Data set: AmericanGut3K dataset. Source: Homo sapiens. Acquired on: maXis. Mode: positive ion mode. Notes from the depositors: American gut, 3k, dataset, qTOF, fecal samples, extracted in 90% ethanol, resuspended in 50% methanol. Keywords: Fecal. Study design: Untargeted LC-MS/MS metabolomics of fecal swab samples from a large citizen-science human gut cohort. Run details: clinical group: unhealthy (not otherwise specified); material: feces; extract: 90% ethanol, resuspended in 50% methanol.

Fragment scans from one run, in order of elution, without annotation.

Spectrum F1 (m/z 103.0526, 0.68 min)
above 50% of base peak: 103.0517 | below 10%: 84.9522	95.0443

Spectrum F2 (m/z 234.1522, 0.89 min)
above 50% of base peak: 132.1007	187.1430 | 10-50%: 86.0939	87.0407	105.0297	107.0469	136.0717	149.0113	172.0671	181.0374	187.0800	188.1490	191.1299	198.0508	198.0679	204.9459	210.9848	215.1382	216.1979	217.0830	226.9605	229.0039	232.0842	234.1521 | below 10%: 142.1234	207.0443

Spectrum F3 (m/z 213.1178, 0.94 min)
above 50% of base peak: 195.1205 | 10-50%: 89.0571	133.0810	177.1042	194.9455 | below 10%: 90.0624	107.0678	111.0712	126.9906	134.0866	150.9691	155.0689	165.0979	178.1063	185.1023	195.9585	196.1284	202.0720

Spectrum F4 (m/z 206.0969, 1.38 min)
above 50% of base peak: 188.0676 | 10-50%: 144.0806	146.0569	170.0574 | below 10%: 98.0724	116.0598	117.0603	118.0476	118.0629	132.0842	141.9565	143.0780	159.0909	174.8982	181.9510	187.0871	188.9643	189.0425	190.0724

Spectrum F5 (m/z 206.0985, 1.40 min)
above 50% of base peak: 188.0683 | 10-50%: 146.0569 | below 10%: 118.0628	119.0592	125.9828	129.0524	130.0621	132.0783	143.0714	144.0785	159.0901	160.0752	189.0713	190.0763	206.1008

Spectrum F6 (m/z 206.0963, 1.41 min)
above 50% of base peak: 188.0694 | 10-50%: 132.0778	146.0580	159.0898 | below 10%: 87.0450	115.0549	118.0634	120.0649	144.0773	157.9859	161.1083	170.0517	189.0757

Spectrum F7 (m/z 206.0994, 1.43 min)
above 50% of base peak: 188.0694 | 10-50%: 118.0636	146.0575 | below 10%: 97.9892	115.0492	116.9961	117.0547	130.0624	132.0775	144.0789	145.0825	147.0648	148.0100	149.1131	155.0597	159.0843	170.0547	177.9559	188.0411	189.0717	192.1149	206.1004

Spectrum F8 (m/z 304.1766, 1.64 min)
above 50% of base peak: 245.1255	304.1749 | 10-50%: 159.1104	185.1641	187.1090	217.1293	246.1262	265.1026	302.1864 | below 10%: 113.0548	122.0873	157.0970	166.1092	170.0937	175.1139	184.9751	213.1564	225.1577	234.8526	236.0357	239.0203	247.1446	255.0332	275.0749	276.0986	288.1530	299.8791	300.9387

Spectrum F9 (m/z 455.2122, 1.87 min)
above 50% of base peak: 195.0757	223.0713	322.1373 | 10-50%: 116.0701	121.0766	224.0757	294.1421	323.1390	411.2090	437.1947	438.2005 | below 10%: 111.0366	166.0485	179.0824	218.1272	223.0436	237.0461	268.0913	321.1004	340.1366	349.0835	371.9774	386.4431	386.9083	426.0292	435.1633	435.2026	452.2078

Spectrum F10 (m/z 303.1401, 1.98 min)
above 50% of base peak: 303.1395 | 10-50%: 84.0424	158.1187	168.9175	169.0664	187.0712	247.1326	285.1207 | below 10%: 86.0936	105.0670	110.0712	130.0638	163.1483	170.0623	174.0175	187.0932	199.0855	205.1180	230.2590	240.9970	245.1218	249.1617	252.9464	268.1092	287.1130	289.1597	299.9934	301.2187

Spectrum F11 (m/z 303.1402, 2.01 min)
above 50% of base peak: 303.1400 | 10-50%: 119.8642	122.0714	131.0677	159.1121	185.0298	258.9509 | below 10%: 117.0657	125.0054	153.1030	197.1030	201.1129	204.1024	224.0941	226.9585	237.0139	243.1616	246.9857	250.1387	257.9883	259.0553	262.0763	275.1455	290.0989	291.0383	301.0780	301.1213	301.1762

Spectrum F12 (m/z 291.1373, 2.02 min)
above 50% of base peak: 291.1378 | 10-50%: 98.0942	110.0708	158.9266	168.0425	256.0473	281.1660	282.0811 | below 10%: 86.0948	99.0236	118.0596	125.0459	144.0743	144.1389	150.0831	154.0693	156.0758	165.1296	172.9435	196.1627	204.1080	228.9428	237.1393	238.9319	240.1346	247.1109	274.1170	282.0297
